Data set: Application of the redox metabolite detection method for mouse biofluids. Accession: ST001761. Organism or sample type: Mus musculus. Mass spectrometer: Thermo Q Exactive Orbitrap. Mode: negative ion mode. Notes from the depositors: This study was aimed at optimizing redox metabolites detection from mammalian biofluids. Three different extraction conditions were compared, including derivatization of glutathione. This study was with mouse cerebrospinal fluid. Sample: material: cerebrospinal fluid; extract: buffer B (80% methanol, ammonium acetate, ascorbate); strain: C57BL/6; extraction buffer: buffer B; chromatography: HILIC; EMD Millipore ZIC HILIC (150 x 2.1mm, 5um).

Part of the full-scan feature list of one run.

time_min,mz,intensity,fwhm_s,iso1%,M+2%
12.37,153.092,2.2e4,9,-,-
12.41,122.968,1.1e5,42,-,-
12.41,116.960,4.2e4,376,-,-
12.44,187.025,1.4e5,13,-,-
12.44,278.057,6.2e4,7,-,-
12.44,88.988,2.9e4,57,-,-
12.44,239.004,2.8e4,12,-,-
12.44,269.078,2.5e4,9,-,-
12.44,125.900,2.3e4,13,-,-
12.44,93.019,2.3e4,11,-,-
12.44,166.023,2.3e4,57,-,-
12.48,100.986,2.0e5,164,-,-
12.48,74.994,7.2e4,242,-,-
12.48,292.891,3.2e4,31,-,-
12.48,134.973,2.9e4,160,-,-
12.48,234.158,2.4e4,7,-,-
12.52,173.082,3.0e4,55,-,-
12.52,286.922,2.9e4,18,-,-
12.55,90.971,2.2e5,59,-,-
12.55,279.053,8.7e4,6,-,-
12.55,192.920,2.3e4,13,-,-
12.55,166.957,2.2e4,37,-,-
12.55,207.139,2.1e4,15,-,-
12.59,96.977,8.0e4,22,-,-
12.62,154.015,7.4e4,247,-,-
12.62,134.047,4.3e4,70,-,-
12.62,312.902,3.1e4,19,-,-
12.62,234.932,2.5e4,13,-,-
12.62,157.051,2.4e4,46,-,-
12.62,194.082,2.2e4,24,-,-
12.62,157.014,2.2e4,9,-,-
12.66,116.080,2.6e4,105,-,-
12.66,143.035,2.5e4,68,-,-
12.66,117.056,2.3e4,50,-,-
12.70,137.036,4.5e4,20,-,-
12.70,187.098,3.1e4,327,-,-
12.70,233.924,2.8e4,10,-,-
12.73,238.870,3.6e4,20,-,-
12.73,93.019,3.0e4,15,-,-
12.77,187.025,2.3e5,9,-,-
12.77,105.019,1.6e5,59,-,-
12.77,306.985,1.5e5,4,-,-
12.77,278.057,1.4e5,4,-,-
12.77,114.020,1.0e5,9,-,-
12.77,186.004,7.4e4,9,-,-
12.77,145.062,7.3e4,9,-,-
12.77,239.004,4.5e4,4,-,-
12.77,340.125,4.1e4,7,-,-
12.77,259.984,2.4e4,7,-,-
12.77,248.023,2.4e4,10,-,-
12.77,156.030,2.3e4,33,-,-
12.79,257.981,6.4e4,7,-,-
12.79,426.937,2.5e4,7,-,-
12.81,237.871,4.1e4,20,-,-
12.81,234.872,2.8e4,21,-,-
12.81,169.099,2.3e4,77,-,-
12.81,236.870,2.2e4,11,-,-
12.84,183.103,2.9e4,53,-,-
12.84,131.083,2.6e4,22,-,-
12.84,159.066,2.6e4,50,-,-
12.84,239.871,2.5e4,16,-,-
12.84,299.044,2.2e4,13,-,-
12.86,240.871,4.4e4,19,-,-
12.88,224.083,3.0e4,12,-,-
12.88,306.897,2.3e4,32,-,-
12.88,158.944,2.2e4,66,-,-
12.88,242.873,2.2e4,22,-,-
12.92,220.936,3.4e4,7,-,-
12.92,400.869,2.9e4,74,-,-
12.92,127.040,2.3e4,114,-,-
12.95,156.943,2.2e5,88,-,-
12.95,111.020,3.2e4,103,-,-
12.99,128.035,1.8e5,101,-,-
12.99,96.977,7.4e4,13,-,-
12.99,329.015,3.8e4,13,-,-
12.99,321.047,3.5e4,15,-,-
12.99,320.896,3.1e4,97,-,-
13.03,123.057,2.7e4,74,-,-
13.06,140.978,1.1e5,57,-,-
13.10,94.993,7.7e4,118,-,-
13.10,200.174,3.8e4,162,-,-
13.12,279.053,9.0e4,7,-,-
13.14,110.025,1.5e5,37,-,-
13.14,234.933,2.1e4,36,-,-
13.16,352.895,2.3e4,56,-,-
13.21,122.968,1.2e5,44,-,-
13.21,312.914,3.7e4,15,-,-
13.21,197.958,2.5e4,90,-,-
13.21,170.997,2.3e4,31,-,-
13.21,234.158,2.2e4,4,-,-
13.21,145.062,2.1e4,13,-,-
13.25,90.971,2.2e5,13,-,-
13.25,199.098,2.6e4,59,-,-
13.28,180.958,1.1e5,83,-,-
13.28,350.037,2.9e4,14,-,-
13.28,138.942,2.1e4,72,-,-
13.32,278.057,7.2e4,7,-,-
13.32,396.961,6.9e4,10,-,-
13.32,158.976,3.5e4,35,-,-
13.32,396.973,2.6e4,7,-,-
13.32,135.945,2.5e4,61,-,-
13.32,178.096,2.4e4,28,-,-
13.35,280.905,4.0e4,113,-,-
13.35,135.976,2.8e4,7,-,-
13.39,90.972,2.1e5,11,-,-
13.39,110.025,1.4e5,11,-,-
13.39,180.958,1.1e5,347,-,-
13.39,246.930,9.3e4,282,-,-
13.39,94.978,8.8e4,7,-,-
13.39,244.906,4.9e4,107,-,-
13.39,220.937,3.4e4,9,-,-
13.39,93.019,2.6e4,7,-,-
13.43,156.943,2.1e5,102,-,-
13.43,100.986,2.0e5,11,-,-
13.43,128.036,1.9e5,28,-,-
13.43,87.046,1.2e5,13,-,-
13.43,80.966,1.2e5,22,-,-
13.43,111.009,9.5e4,67,-,-
13.43,94.993,8.5e4,11,-,-
13.43,73.030,6.1e4,438,-,-
13.43,152.036,3.3e4,77,-,-
13.43,117.056,2.3e4,42,-,-
13.46,117.020,1.5e5,13,-,-
13.46,96.978,7.5e4,26,-,-
13.46,394.852,3.3e4,32,-,-
13.46,93.019,3.0e4,20,-,-
13.46,159.067,2.6e4,9,-,-
13.46,154.088,2.4e4,50,-,-
13.46,126.020,2.1e4,72,-,-
13.54,257.983,4.0e4,13,-,-
13.54,169.088,3.2e4,39,-,-
13.54,329.017,2.1e4,18,-,-
13.57,155.072,3.0e4,172,-,-
13.57,238.890,2.9e4,31,-,-
13.57,157.051,2.1e4,82,-,-
13.59,416.949,2.5e4,10,-,-
13.61,151.040,9.4e4,108,-,-
13.61,134.961,2.6e4,55,-,-
13.65,222.915,1.6e5,427,-,-
13.65,95.980,1.1e5,316,-,-
13.65,346.879,2.6e4,23,-,-
13.65,315.001,2.3e4,20,-,-
13.72,265.164,2.1e4,6,-,-
13.79,129.020,1.3e5,108,-,-
13.79,80.965,1.2e5,80,-,-
13.79,298.915,3.9e4,31,-,-
13.79,149.097,2.8e4,77,-,-
13.79,169.124,2.5e4,122,-,-
13.79,112.041,2.4e4,46,-,-
13.83,76.970,2.0e5,91,-,-
13.83,162.960,1.5e5,189,-,-
13.83,99.009,8.4e4,277,-,-
13.87,140.978,1.1e5,102,-,-
13.87,84.009,7.9e4,82,-,-
13.87,334.897,4.8e4,127,-,-
13.87,426.938,3.0e4,5,-,-
13.87,188.955,3.0e4,96,-,-
13.87,268.925,2.2e4,21,-,-
13.87,133.014,2.1e4,11,-,-
13.87,158.977,2.1e4,46,-,-
13.90,147.030,1.4e5,39,-,-
13.90,94.993,9.9e4,18,-,-
13.90,172.977,2.2e4,26,-,-
13.98,166.055,8.2e4,147,-,-
13.98,194.940,4.3e4,134,-,-
13.98,93.019,3.0e4,10,-,-
13.98,233.924,3.0e4,36,-,-
13.98,266.151,2.2e4,15,-,-
14.01,310.902,3.3e4,22,-,-
14.01,194.953,2.9e4,58,-,-
14.01,154.088,2.5e4,105,-,-
14.01,123.056,2.4e4,16,-,-
14.01,241.036,2.1e4,9,-,-
14.04,199.134,2.5e4,21,-,-
14.04,111.045,2.5e4,111,-,-
14.06,232.925,1.7e5,127,-,-
14.06,174.955,7.3e4,202,-,-
14.06,227.020,5.3e4,30,-,-
14.09,173.958,1.0e5,112,-,-
14.09,87.009,7.0e4,282,-,-
14.09,313.186,4.7e4,15,-,-
14.09,185.009,4.2e4,8,-,-
14.09,155.947,3.7e4,64,-,-
14.09,340.204,3.5e4,18,-,-
14.09,239.020,3.4e4,5,-,-
14.09,170.997,2.7e4,44,-,-
14.11,96.985,2.8e4,66,-,-
14.11,321.200,2.4e4,15,-,-
14.11,203.089,2.2e4,16,-,-
14.14,173.009,4.9e4,47,-,-
14.14,185.091,4.1e4,21,-,-
14.14,166.015,2.1e4,97,-,-
14.19,117.019,1.6e5,89,-,-
14.19,153.113,1.5e5,22,-,-
14.19,105.019,1.3e5,102,-,-
14.19,93.001,3.8e4,259,-,-
14.19,257.982,2.8e4,12,-,-
14.19,93.019,2.6e4,6,-,-
14.21,137.036,6.1e4,287,-,-
14.24,147.030,1.3e5,60,-,-
